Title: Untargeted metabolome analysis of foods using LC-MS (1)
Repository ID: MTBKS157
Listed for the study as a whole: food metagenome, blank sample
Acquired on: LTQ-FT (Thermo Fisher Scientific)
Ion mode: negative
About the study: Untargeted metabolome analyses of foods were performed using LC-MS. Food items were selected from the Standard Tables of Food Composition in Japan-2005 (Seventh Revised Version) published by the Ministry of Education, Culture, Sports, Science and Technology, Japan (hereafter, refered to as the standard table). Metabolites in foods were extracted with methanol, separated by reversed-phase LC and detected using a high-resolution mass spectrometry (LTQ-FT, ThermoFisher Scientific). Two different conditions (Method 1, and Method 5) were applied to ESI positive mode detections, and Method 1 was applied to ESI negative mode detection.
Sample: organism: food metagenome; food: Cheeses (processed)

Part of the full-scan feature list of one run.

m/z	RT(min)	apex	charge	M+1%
459.156	32.92	1.4e5	1	17
1095.457	32.92	8.8e4	1	49
690.554	32.92	4.2e4	-	-
1275.542	32.92	3.0e4	1	30
615.300	32.95	1.3e5	1	48
963.431	32.95	9.3e4	1	41
352.152	32.95	4.4e4	-	-
1176.566	32.95	3.8e4	1	60
789.211	32.95	3.5e4	-	-
987.540	32.95	2.8e4	1	62
1493.827	32.97	4.1e4	1	81
558.279	32.97	3.4e4	-	-
784.150	32.97	2.5e4	1	27
740.811	33.00	7.5e4	2	78
1070.503	33.00	5.7e4	1	49
864.387	33.03	4.7e4	1	46
1054.411	33.06	1.1e5	2	111
1031.492	33.09	4.9e4	1	49
485.189	33.09	2.6e4	-	-
391.209	33.11	3.5e4	1	20
918.471	33.14	1.2e5	1	38
944.354	33.14	8.9e4	1	34
1013.512	33.14	7.1e4	1	50
926.378	33.14	3.6e4	1	30
770.421	33.14	3.5e4	1	22
1258.602	33.17	7.0e4	1	63
690.551	33.17	4.2e4	-	-
613.824	33.17	4.0e4	-	-
771.401	33.17	3.8e4	1	35
1367.592	33.17	3.3e4	2	159
789.195	33.17	3.1e4	-	-
552.444	33.17	2.7e4	-	-
671.338	33.20	5.6e4	-	-
1359.649	33.20	5.1e4	1	81
1038.407	33.20	4.1e4	1	36
613.812	33.20	3.9e4	-	-
736.380	33.23	6.9e4	1	33
1253.530	33.23	3.7e4	1	53
754.348	33.25	5.2e4	1	46
690.562	33.25	4.7e4	-	-
150.881	33.25	4.6e4	-	-
552.450	33.25	3.0e4	-	-
754.336	33.25	2.6e4	1	43
885.453	33.29	6.0e4	1	35
1063.487	33.32	1.4e5	1	42
675.322	33.32	8.1e4	1	24
776.372	33.32	6.2e4	1	33
690.574	33.32	3.6e4	-	-
613.844	33.32	3.6e4	-	-
549.224	33.35	1.0e5	-	-
1185.661	33.35	5.3e4	-	-
882.435	33.35	3.1e4	-	-
558.279	33.37	5.7e4	1	25
570.290	33.37	4.3e4	-	-
626.316	33.37	3.7e4	1	38
1142.557	33.40	3.5e4	1	52
683.338	33.40	3.5e4	1	22
1216.743	33.40	2.7e4	1	65
581.188	33.43	1.2e5	2	38
656.363	33.43	5.0e4	1	28
1117.467	33.45	1.3e5	1	51
558.229	33.45	4.3e4	-	-
588.198	33.45	4.2e4	1	30
1163.385	33.45	3.4e4	1	61
883.434	33.45	3.4e4	1	45
868.480	33.45	2.9e4	1	30
887.450	33.48	8.0e4	1	38
1096.600	33.48	5.8e4	1	59
526.264	33.48	5.6e4	1	23
1010.894	33.51	1.0e5	2	105
320.162	33.51	4.5e4	1	15
908.411	33.53	1.2e5	2	82
710.364	33.53	6.0e4	1	37
645.373	33.53	4.6e4	1	27
1083.417	33.53	3.9e4	1	45
521.189	33.56	4.8e4	1	28
803.362	33.56	3.2e4	1	34
1075.416	33.56	2.9e4	2	106
740.811	33.60	1.6e5	2	67
945.492	33.60	5.6e4	1	42
330.113	33.60	5.6e4	-	-
843.339	33.60	3.0e4	-	-
916.476	33.63	1.1e5	1	42
600.235	33.63	8.4e4	1	22
1025.563	33.65	1.1e5	1	56
552.283	33.68	1.7e5	1	25
1000.498	33.68	1.4e5	1	40
629.315	33.71	5.5e4	-	-
1212.608	33.71	4.7e4	1	57
640.331	33.71	3.8e4	1	28
672.337	33.71	3.3e4	1	46
1045.563	33.74	7.4e4	2	132
1080.463	33.74	6.6e4	1	47
811.411	33.74	4.3e4	1	47
855.471	33.74	4.1e4	1	30
1262.082	33.78	3.8e4	2	128
1054.410	33.81	1.2e5	2	108
616.284	33.81	7.7e4	1	28
896.486	33.81	4.8e4	1	43
1013.511	33.81	4.2e4	1	45
1218.564	33.84	4.2e4	2	145
562.300	33.84	3.3e4	1	31
1126.610	33.84	2.9e4	1	60
613.839	33.84	2.6e4	-	-
666.383	33.87	6.2e4	1	32
994.416	33.87	4.9e4	1	46
891.533	33.87	4.8e4	1	34
819.903	33.87	2.6e4	-	-
657.357	33.90	4.7e4	1	30
698.337	33.90	4.0e4	1	33
1131.690	33.90	3.3e4	1	52
700.425	33.93	1.0e5	1	29
657.321	33.93	7.3e4	1	27
571.310	33.93	4.2e4	1	28
1104.643	33.93	4.0e4	1	63
1165.733	33.93	3.6e4	1	76
618.339	33.93	3.1e4	-	-
1055.614	33.95	1.0e5	1	48
1126.512	33.95	7.7e4	2	116
764.421	33.95	4.0e4	1	34
1305.597	33.95	2.7e4	2	157
1267.684	33.95	2.6e4	1	57
1226.064	33.98	7.0e4	2	145
736.874	33.98	3.7e4	2	73
1099.412	33.98	3.1e4	1	40
1289.678	34.01	4.3e4	1	76
718.290	34.01	3.4e4	1	25
1197.648	34.04	4.4e4	1	59
669.337	34.04	3.0e4	-	-
1116.506	34.04	2.6e4	1	51
863.417	34.07	9.7e4	1	46
803.362	34.07	6.1e4	1	30
819.401	34.07	5.0e4	2	74
1263.084	34.07	4.1e4	-	-
764.348	34.07	3.2e4	1	29
972.456	34.10	1.4e5	1	44
672.336	34.10	9.1e4	1	27
1098.606	34.10	8.5e4	1	50
613.248	34.10	5.9e4	1	26
588.198	34.10	4.0e4	1	21
866.418	34.10	2.6e4	-	-
629.315	34.13	1.2e5	1	27
707.849	34.13	5.6e4	2	81
554.750	34.13	4.7e4	-	-
1140.539	34.13	3.4e4	1	52
1029.476	34.15	1.2e5	1	47
1021.569	34.15	1.1e5	1	59
330.113	34.15	6.4e4	1	16
1416.712	34.15	3.8e4	1	77
632.327	34.15	3.2e4	1	31
829.413	34.15	2.9e4	2	71
646.308	34.18	5.8e4	-	-
666.383	34.18	4.8e4	1	30
521.190	34.18	4.1e4	1	23
879.442	34.18	2.7e4	1	43
1010.894	34.21	1.3e5	2	80
730.379	34.21	1.3e5	1	35
638.352	34.21	1.2e5	1	27
1143.656	34.21	1.0e5	1	62
939.497	34.21	8.1e4	1	36
584.298	34.21	6.4e4	1	26
1218.565	34.21	5.6e4	2	115
771.927	34.21	5.4e4	2	102
1097.650	34.21	5.2e4	1	63
759.859	34.21	4.7e4	2	73
840.427	34.21	4.4e4	1	38
982.488	34.21	4.2e4	1	50
1075.918	34.21	3.0e4	-	-
847.334	34.21	2.9e4	1	48
758.395	34.24	8.7e4	1	36
1066.571	34.24	6.6e4	1	61
1174.686	34.24	5.3e4	1	57
698.356	34.24	4.8e4	1	33
728.395	34.24	4.6e4	1	27
977.524	34.24	3.8e4	1	55
1166.697	34.24	3.1e4	1	72
1046.592	34.24	3.0e4	2	122
657.322	34.28	1.4e5	1	25
571.311	34.28	9.9e4	1	26
636.264	34.28	5.9e4	1	25
1037.516	34.28	5.4e4	-	-
1195.639	34.28	4.6e4	2	112
627.384	34.28	3.9e4	-	-
1050.551	34.28	3.1e4	2	152
1241.653	34.28	2.9e4	2	110
1150.626	34.31	1.4e5	2	136
628.311	34.31	6.9e4	-	-
614.352	34.31	5.7e4	1	28
1168.615	34.31	3.7e4	2	85
741.428	34.35	4.3e4	1	41
789.217	34.35	3.8e4	-	-
1075.418	34.35	3.0e4	1	82
773.353	34.37	8.5e4	-	-
930.482	34.37	5.3e4	1	40
1251.727	34.37	4.2e4	1	59
572.811	34.37	4.1e4	-	-
497.263	34.37	3.7e4	-	-
865.518	34.40	9.9e4	1	45
581.332	34.40	6.8e4	1	23
1017.516	34.40	6.0e4	1	64
996.572	34.40	5.7e4	-	-
613.814	34.40	5.1e4	-	-
199.112	34.40	5.0e4	-	-
616.285	34.40	4.6e4	-	-
1493.808	34.40	3.9e4	2	227
1146.580	34.40	3.5e4	1	67
1016.534	34.40	3.1e4	-	-
1038.520	34.40	2.9e4	-	-
403.199	34.40	2.9e4	-	-
199.313	34.40	2.8e4	-	-
1389.244	34.42	1.5e5	2	199
1412.773	34.46	6.9e4	1	76
983.430	34.46	6.4e4	1	51
394.617	34.46	4.3e4	-	-
460.386	34.46	3.0e4	-	-
1360.226	34.48	9.2e4	2	95
690.569	34.48	8.0e4	-	-
613.843	34.48	7.7e4	-	-
789.221	34.48	5.8e4	-	-
1120.625	34.48	5.4e4	-	-
552.459	34.48	5.3e4	-	-
1381.101	34.48	4.6e4	-	-
1127.652	34.48	4.5e4	-	-
1122.373	34.48	4.1e4	-	-
424.971	34.48	4.1e4	-	-
424.964	34.48	3.4e4	-	-
1104.893	34.48	2.9e4	-	-
1381.051	34.48	2.8e4	3	183
157.284	34.52	9.6e4	-	-
690.556	34.52	7.5e4	-	-
613.831	34.52	7.0e4	-	-
646.309	34.52	6.2e4	-	-
1177.580	34.52	5.7e4	1	66
552.447	34.52	4.8e4	-	-
1365.702	34.52	4.8e4	2	92
854.429	34.52	3.9e4	1	49
1434.224	34.52	3.5e4	1	80
1313.145	34.52	3.4e4	2	135
1348.938	34.52	2.9e4	-	-
1261.138	34.55	1.1e5	2	158
843.104	34.55	9.0e4	-	-
913.503	34.55	7.7e4	1	36
967.431	34.55	6.1e4	-	-
847.076	34.55	4.2e4	-	-
483.725	34.55	3.5e4	-	-
460.380	34.55	3.4e4	-	-
1343.899	34.55	3.3e4	-	-
520.718	34.55	3.2e4	-	-
516.233	34.55	2.9e4	-	-
841.132	34.55	2.7e4	-	-
450.507	34.55	2.6e4	-	-
839.408	34.59	1.0e5	1	34
613.852	34.59	7.8e4	-	-
562.076	34.59	7.7e4	-	-
747.094	34.59	6.3e4	-	-
516.976	34.59	6.2e4	-	-
1376.203	34.59	5.9e4	1	27
673.225	34.59	4.9e4	-	-
563.838	34.59	4.7e4	-	-
1207.115	34.59	4.7e4	-	-
518.466	34.59	4.2e4	-	-
786.500	34.59	3.5e4	1	39
1376.705	34.59	3.5e4	-	-
424.979	34.59	3.5e4	-	-
1366.036	34.59	3.4e4	-	-
562.515	34.59	2.9e4	-	-
502.242	34.59	2.8e4	-	-
786.284	34.59	2.8e4	-	-
786.361	34.62	1.2e5	1	35
964.836	34.62	7.9e4	-	-
750.211	34.62	7.8e4	-	-
519.215	34.62	7.8e4	1	27
517.720	34.62	7.6e4	-	-
787.378	34.62	7.5e4	1	51
612.650	34.62	7.3e4	-	-
962.255	34.62	7.2e4	-	-
677.027	34.62	6.5e4	-	-
690.593	34.62	6.2e4	-	-
560.324	34.62	5.7e4	-	-
613.864	34.62	5.4e4	-	-
561.199	34.62	5.4e4	-	-
959.687	34.62	5.2e4	-	-
786.462	34.62	5.1e4	1	47
610.570	34.62	4.7e4	-	-
675.755	34.62	4.6e4	-	-
481.136	34.62	4.2e4	-	-
786.478	34.62	4.1e4	1	38
613.696	34.62	4.0e4	-	-
786.314	34.62	3.9e4	1	39
518.840	34.62	3.8e4	-	-
483.075	34.62	3.3e4	-	-
787.444	34.62	3.3e4	1	35
845.086	34.62	3.2e4	-	-
674.488	34.62	3.0e4	-	-
1330.327	34.62	2.9e4	3	214
966.132	34.62	2.7e4	-	-
1311.346	34.66	1.6e5	3	229
157.284	34.66	1.3e5	-	-
399.273	34.66	1.1e5	1	18
562.956	34.66	8.3e4	-	-
614.745	34.66	8.2e4	-	-
787.359	34.66	7.1e4	1	18
636.266	34.66	6.6e4	-	-
748.649	34.66	5.8e4	-	-
690.545	34.66	5.3e4	-	-
613.821	34.66	5.1e4	-	-
986.546	34.66	4.5e4	2	81
157.484	34.66	4.4e4	-	-
846.079	34.66	3.7e4	-	-
839.170	34.66	3.7e4	-	-
552.439	34.66	3.6e4	-	-
792.170	34.66	3.3e4	-	-
1445.111	34.66	3.2e4	-	-
615.797	34.66	3.2e4	-	-
671.968	34.66	3.2e4	-	-
1354.020	34.66	3.1e4	-	-
479.852	34.66	3.0e4	-	-
480.493	34.66	3.0e4	-	-
393.456	34.66	2.9e4	-	-
791.010	34.66	2.9e4	-	-
482.104	34.66	2.7e4	-	-
1124.127	34.69	5.4e4	-	-
1375.702	34.69	4.1e4	-	-
394.609	34.69	3.7e4	-	-
780.712	34.69	3.3e4	-	-
502.228	34.69	2.6e4	-	-
751.778	34.69	2.6e4	-	-
552.461	34.73	5.2e4	-	-
424.973	34.73	4.3e4	-	-
394.618	34.73	4.1e4	-	-
920.752	34.73	3.6e4	-	-
1481.269	34.73	3.0e4	-	-
1198.099	34.73	2.8e4	2	96
798.439	34.77	1.4e5	1	35
786.434	34.77	9.9e4	-	-
1382.217	34.77	4.4e4	2	124
1207.571	34.77	3.8e4	-	-
1125.887	34.77	3.0e4	-	-
502.238	34.77	3.0e4	-	-
1271.641	34.77	2.6e4	-	-
1087.059	34.80	1.4e5	2	120
1190.612	34.80	8.9e4	1	50
654.231	34.80	7.7e4	1	27
757.387	34.80	5.5e4	1	25
1120.527	34.80	3.9e4	-	-
403.199	34.83	9.1e4	-	-
1387.717	34.83	7.8e4	1	64
784.428	34.83	6.1e4	1	49
1217.634	34.83	5.8e4	2	122
642.359	34.85	8.0e4	1	35
808.385	34.85	7.6e4	1	30
561.206	34.85	3.7e4	-	-
840.322	34.85	2.6e4	1	45
768.284	34.88	4.3e4	1	27
1067.508	34.88	4.1e4	1	60
767.360	34.88	3.3e4	1	31
1040.454	34.88	2.8e4	1	58
1009.550	34.91	8.4e4	1	48
968.452	34.91	3.1e4	1	53
743.342	34.94	1.2e5	-	-
981.541	34.97	1.1e5	1	48
779.386	34.97	4.7e4	1	34
582.305	34.97	3.8e4	-	-
796.372	34.97	3.6e4	1	40
935.370	34.97	3.5e4	-	-
633.301	34.97	2.8e4	1	26
1294.688	34.99	4.8e4	2	158
656.363	34.99	3.8e4	1	40
806.326	35.02	5.9e4	1	39
1330.207	35.05	6.0e4	2	158
676.233	35.05	5.3e4	1	27
1075.418	35.05	3.5e4	2	106
1110.954	35.05	3.5e4	-	-
865.321	35.05	3.5e4	1	40
613.832	35.05	3.4e4	-	-
479.215	35.07	9.7e4	1	23
776.450	35.07	7.0e4	2	73
613.818	35.07	3.1e4	-	-
661.343	35.10	5.7e4	1	22
629.352	35.13	4.6e4	-	-
906.323	35.13	3.6e4	1	43
1064.519	35.15	5.9e4	1	54
690.384	35.15	3.1e4	1	47
601.267	35.15	2.8e4	-	-
864.495	35.15	2.6e4	1	45
358.198	35.18	1.3e5	-	-
1149.458	35.18	7.5e4	1	47
854.385	35.21	1.0e5	1	36
1136.650	35.21	8.4e4	1	48
626.316	35.21	5.8e4	1	29
904.446	35.21	3.3e4	1	35
627.263	35.21	3.3e4	1	25
971.465	35.23	7.8e4	1	51
589.248	35.23	5.9e4	1	31
935.368	35.23	4.1e4	1	35
631.303	35.23	4.1e4	-	-
1182.656	35.23	2.8e4	1	78
1009.550	35.23	2.5e4	1	72
1094.478	35.26	1.4e5	1	50
425.204	35.26	6.9e4	1	17
